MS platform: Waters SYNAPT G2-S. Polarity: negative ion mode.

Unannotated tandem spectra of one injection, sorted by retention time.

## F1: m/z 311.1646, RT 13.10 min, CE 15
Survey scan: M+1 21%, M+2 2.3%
64.980 4
119.050 5
132.078 2
155.988 3
183.011 100
184.014 12
185.006 5
185.020 2
187.897 2
196.854 2
197.027 17
198.035 3
199.024 2
247.205 3
311.165 85

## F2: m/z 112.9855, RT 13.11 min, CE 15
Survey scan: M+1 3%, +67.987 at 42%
99.926 100

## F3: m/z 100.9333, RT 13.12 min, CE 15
56.642 33
57.604 20
83.933 100

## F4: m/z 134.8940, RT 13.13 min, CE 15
99.926 100
108.021 64
118.898 32
134.893 71
134.896 22

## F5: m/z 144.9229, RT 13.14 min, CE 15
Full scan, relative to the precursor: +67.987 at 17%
99.923 29
100.934 100
101.933 37

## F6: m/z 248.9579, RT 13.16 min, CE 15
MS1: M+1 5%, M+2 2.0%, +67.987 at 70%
51.917 68
83.931 44
89.916 62
99.034 45
110.990 43
112.986 37
121.939 40
122.026 42
137.958 43
157.043 43
158.855 42
166.065 40
170.167 55
188.200 65
194.094 49
200.136 100
228.004 46
228.287 42

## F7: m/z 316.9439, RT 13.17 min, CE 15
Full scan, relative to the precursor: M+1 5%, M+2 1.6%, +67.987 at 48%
112.986 100
116.927 12
120.939 34
123.022 16
134.896 13
144.923 21
161.979 12
199.002 9
199.852 16

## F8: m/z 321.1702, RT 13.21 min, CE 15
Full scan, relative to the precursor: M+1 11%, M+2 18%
80.965 47
115.920 13
119.054 13
128.996 15
133.067 36
157.018 56
180.998 13
183.012 100
196.014 16
197.025 38
209.025 15
224.977 13
254.803 15
259.208 33
265.079 18
267.088 19
290.837 19
321.169 49

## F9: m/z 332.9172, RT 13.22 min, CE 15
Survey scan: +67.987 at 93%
112.985 100
116.929 16
156.030 11
169.123 22
194.119 14
231.972 19
274.984 11
306.121 14

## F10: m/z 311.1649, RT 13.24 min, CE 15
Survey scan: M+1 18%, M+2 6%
119.050 11
170.003 5
183.011 96
184.015 11
185.006 4
197.027 4
311.165 100

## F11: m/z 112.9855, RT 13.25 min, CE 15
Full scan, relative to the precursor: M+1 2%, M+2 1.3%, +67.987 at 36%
58.856 100
82.319 94

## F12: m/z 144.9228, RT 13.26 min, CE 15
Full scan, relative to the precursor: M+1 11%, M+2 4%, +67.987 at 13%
84.938 15
99.926 64
100.934 100

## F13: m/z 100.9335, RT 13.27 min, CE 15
83.931 100
100.934 83

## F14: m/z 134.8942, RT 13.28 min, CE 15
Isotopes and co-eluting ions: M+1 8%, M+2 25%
70.529 20
99.928 88
112.834 17
120.959 14
134.893 100

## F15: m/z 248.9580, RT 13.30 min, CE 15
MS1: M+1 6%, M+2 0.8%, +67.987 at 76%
69.966 94
77.093 76
88.106 73
99.080 100
102.105 85
109.975 56
118.900 55
127.835 60
134.024 84
138.912 81
141.187 55
142.139 74
145.924 81
148.188 89
173.020 90
185.055 60
194.219 89
208.000 61

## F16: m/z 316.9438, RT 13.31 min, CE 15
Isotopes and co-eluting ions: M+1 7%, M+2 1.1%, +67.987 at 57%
56.078 19
84.992 17
93.034 36
112.983 43
112.986 100
116.103 15
200.203 17
205.121 19
207.229 17
241.295 72
252.061 30

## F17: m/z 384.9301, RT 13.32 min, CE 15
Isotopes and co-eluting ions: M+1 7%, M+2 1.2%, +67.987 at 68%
86.948 17
112.986 100
113.988 16
116.929 11
125.928 24
129.056 26
138.910 18
154.137 13
166.894 23
225.911 16
295.004 17
308.045 19
311.165 24
321.147 12
321.166 29
350.919 24
353.729 15

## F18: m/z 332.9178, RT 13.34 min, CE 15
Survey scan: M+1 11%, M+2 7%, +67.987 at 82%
84.045 12
112.984 100
123.007 12
146.067 17
170.004 12
192.825 22
198.079 55
199.996 12
244.031 24
253.103 16
265.044 18
294.132 35
314.777 13

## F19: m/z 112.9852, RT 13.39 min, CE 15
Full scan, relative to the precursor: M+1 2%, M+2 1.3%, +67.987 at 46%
51.080 61
54.724 69
69.383 54
71.873 56
79.368 61
86.885 77
91.421 56
99.925 100

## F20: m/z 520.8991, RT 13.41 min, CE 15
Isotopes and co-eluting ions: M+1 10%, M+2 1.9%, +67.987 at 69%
102.933 21
130.966 100
150.872 14
167.949 21
174.955 83
199.848 13
241.786 16
245.802 14
263.807 14
271.825 17
273.803 32
293.795 14
294.799 18
304.913 34
319.804 21
358.311 15
386.919 15
430.778 21

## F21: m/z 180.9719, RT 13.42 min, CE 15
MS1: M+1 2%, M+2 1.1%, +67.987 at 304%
94.799 18
102.165 100
110.814 54
136.892 37
166.864 23

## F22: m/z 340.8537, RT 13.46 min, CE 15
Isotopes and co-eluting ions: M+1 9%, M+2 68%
100.934 47
102.934 52
116.938 73
118.895 40
129.938 37
135.967 37
137.895 41
138.907 67
183.010 66
190.832 41
192.988 100
219.799 37
222.865 51
230.882 44
241.069 59
247.834 55
258.831 42
278.771 37

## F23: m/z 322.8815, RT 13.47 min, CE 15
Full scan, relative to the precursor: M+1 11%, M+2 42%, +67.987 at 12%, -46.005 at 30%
79.957 14
81.058 24
86.974 13
130.877 14
130.966 40
131.937 16
146.958 20
160.937 19
167.882 13
169.859 45
170.004 14
183.010 100
197.028 22
222.824 15
232.890 14
236.880 14
251.069 22
278.792 19

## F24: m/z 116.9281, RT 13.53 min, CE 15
99.926 100
100.003 3
100.140 3
100.928 13
101.113 6
101.924 7
116.928 48

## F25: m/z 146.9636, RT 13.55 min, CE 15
119.975 100

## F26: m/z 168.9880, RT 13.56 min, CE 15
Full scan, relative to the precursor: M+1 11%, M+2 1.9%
124.932 100
134.864 36

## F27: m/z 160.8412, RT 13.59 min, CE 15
72.129 100
83.655 50
89.354 86
97.675 44
113.681 39
143.864 66
145.887 56

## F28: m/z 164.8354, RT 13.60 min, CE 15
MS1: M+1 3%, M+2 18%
55.254 19
148.900 100

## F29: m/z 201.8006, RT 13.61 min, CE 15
85.948 68
100.924 57
136.948 100
166.861 57

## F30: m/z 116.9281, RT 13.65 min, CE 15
52.995 22
98.879 20
99.925 100
115.027 15

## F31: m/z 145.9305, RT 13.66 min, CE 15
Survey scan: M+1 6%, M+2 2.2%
70.769 100

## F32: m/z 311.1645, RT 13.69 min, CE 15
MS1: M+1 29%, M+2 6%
86.975 17
99.924 13
159.892 6
174.951 12
174.957 14
177.901 8
179.900 9
183.012 84
184.014 12
185.005 8
189.880 6
226.866 7
246.071 7
247.815 31
265.825 11
282.121 8
285.304 12
311.164 100

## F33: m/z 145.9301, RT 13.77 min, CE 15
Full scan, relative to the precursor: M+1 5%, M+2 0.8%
52.833 19
57.860 76
65.608 33
80.053 22
95.165 21
100.032 58
120.515 100
124.330 36
125.287 25
131.794 26
138.382 29

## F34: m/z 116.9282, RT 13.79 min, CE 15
99.925 100
109.400 17

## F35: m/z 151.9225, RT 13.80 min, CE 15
56.528 92
102.417 100

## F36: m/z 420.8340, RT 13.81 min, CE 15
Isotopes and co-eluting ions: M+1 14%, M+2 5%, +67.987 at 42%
102.949 72
130.887 27
131.896 16
149.907 38
151.920 18
151.925 18
174.877 47
190.930 15
195.911 16
201.830 14
204.852 26
206.850 100
218.865 18
220.840 20
250.838 60
261.882 17
266.834 16
329.872 24

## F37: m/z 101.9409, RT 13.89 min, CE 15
72.543 100

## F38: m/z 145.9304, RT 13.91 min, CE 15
54.696 95
69.569 100
76.547 56
93.635 49
93.677 38
93.771 64
101.939 46
115.510 51
139.052 87

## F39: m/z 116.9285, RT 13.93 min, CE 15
99.928 46
116.929 100

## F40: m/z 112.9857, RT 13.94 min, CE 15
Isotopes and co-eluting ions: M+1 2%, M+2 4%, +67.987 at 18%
97.930 100
100.180 43

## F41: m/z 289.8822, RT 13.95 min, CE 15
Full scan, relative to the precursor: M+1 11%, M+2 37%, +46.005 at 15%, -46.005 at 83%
105.911 26
136.941 43
156.981 36
166.012 84
203.849 25
207.858 36
207.864 34
209.874 48
210.869 24
226.868 23
227.846 23
227.852 60
227.883 100
228.853 45
228.883 33
244.845 36
245.857 61
245.870 47

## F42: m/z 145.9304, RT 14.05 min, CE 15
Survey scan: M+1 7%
50.666 63
57.864 81
82.708 51
88.705 74
91.321 49
101.699 46
103.449 37
137.345 100

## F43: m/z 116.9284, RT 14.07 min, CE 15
99.924 47
99.928 100
100.931 49
116.926 33

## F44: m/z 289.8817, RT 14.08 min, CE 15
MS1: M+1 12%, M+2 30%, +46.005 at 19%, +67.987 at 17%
102.946 17
148.901 20
152.921 25
155.951 20
157.900 34
207.857 66
208.865 50
209.870 93
213.848 20
225.853 32
226.875 48
227.849 100
227.883 19
228.846 30
230.190 18
247.851 68
274.814 17
275.894 56

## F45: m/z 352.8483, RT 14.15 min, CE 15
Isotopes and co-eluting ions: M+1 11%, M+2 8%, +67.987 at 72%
75.955 14
100.961 20
102.947 53
129.938 13
145.900 21
147.041 29
148.900 44
149.907 100
151.926 53
166.909 17
172.862 14
204.855 15
206.850 99
211.963 23
218.874 20
264.828 12
314.242 18
350.880 18

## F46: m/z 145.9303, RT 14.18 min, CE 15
67.170 44
87.466 29
99.925 25
101.993 64
116.732 84
134.590 100

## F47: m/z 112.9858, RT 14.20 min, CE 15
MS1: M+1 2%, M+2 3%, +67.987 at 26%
99.925 100

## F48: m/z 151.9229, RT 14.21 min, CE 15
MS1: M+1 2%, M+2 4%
94.834 100

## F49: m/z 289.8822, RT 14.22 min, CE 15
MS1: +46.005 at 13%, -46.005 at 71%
87.925 57
136.941 29
146.061 26
147.894 63
155.952 49
207.857 56
209.871 51
213.851 52
225.863 56
225.869 51
227.842 40
227.848 28
227.885 59
229.844 100
231.865 26
243.881 54
245.855 30
271.876 26

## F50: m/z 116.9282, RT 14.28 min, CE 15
99.926 100

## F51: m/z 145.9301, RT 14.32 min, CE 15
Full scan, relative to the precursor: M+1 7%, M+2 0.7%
57.787 90
117.148 71
130.072 100
139.579 55

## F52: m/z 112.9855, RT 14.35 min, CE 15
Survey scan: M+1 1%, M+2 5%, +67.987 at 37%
99.926 100

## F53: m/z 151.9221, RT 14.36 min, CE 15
98.256 100

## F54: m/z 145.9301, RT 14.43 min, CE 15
99.608 100
107.928 92
126.986 67
133.622 43
138.276 29
139.222 35

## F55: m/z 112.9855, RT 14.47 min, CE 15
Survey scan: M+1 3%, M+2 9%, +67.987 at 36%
99.924 100

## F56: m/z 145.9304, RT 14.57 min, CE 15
53.420 98
55.755 48
94.033 43
99.925 100
103.996 58

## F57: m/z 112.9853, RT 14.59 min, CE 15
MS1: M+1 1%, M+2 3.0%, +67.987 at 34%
53.450 47
99.926 100

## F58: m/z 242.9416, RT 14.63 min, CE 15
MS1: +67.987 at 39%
86.975 26
102.972 48
107.050 66
118.965 19
130.961 25
130.967 89
132.907 23
146.959 27
148.967 38
173.985 22
174.956 42
207.858 21
208.865 100

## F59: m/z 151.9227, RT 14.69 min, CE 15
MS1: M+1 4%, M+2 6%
118.948 100

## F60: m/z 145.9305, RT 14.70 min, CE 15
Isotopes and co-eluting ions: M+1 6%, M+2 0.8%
84.931 38
93.031 88
141.041 100

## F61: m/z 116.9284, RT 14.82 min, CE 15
99.927 100

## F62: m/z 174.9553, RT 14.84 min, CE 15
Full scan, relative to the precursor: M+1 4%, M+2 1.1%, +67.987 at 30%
86.960 32
86.975 59
86.978 100
130.965 58

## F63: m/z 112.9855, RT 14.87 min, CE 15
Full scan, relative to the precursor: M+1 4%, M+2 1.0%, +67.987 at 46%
99.642 67
99.928 100

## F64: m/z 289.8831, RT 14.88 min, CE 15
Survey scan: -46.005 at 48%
115.922 100
174.954 82
207.854 62
209.869 41
225.866 71
226.876 49
227.846 53
227.886 76
227.890 47
228.882 56
229.872 56
230.833 53
232.022 68
236.825 68
245.858 79

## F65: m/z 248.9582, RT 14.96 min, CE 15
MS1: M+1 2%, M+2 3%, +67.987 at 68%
112.984 69
114.449 53
117.230 100
233.942 42
239.329 53

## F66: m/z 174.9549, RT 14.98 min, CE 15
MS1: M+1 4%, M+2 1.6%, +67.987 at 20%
72.094 77
102.971 45
130.964 31
150.955 29
162.962 100

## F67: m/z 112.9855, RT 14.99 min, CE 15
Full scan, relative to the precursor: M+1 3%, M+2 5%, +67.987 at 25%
98.651 55
99.925 100

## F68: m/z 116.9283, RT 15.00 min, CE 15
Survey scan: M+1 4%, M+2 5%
92.323 66
101.925 100
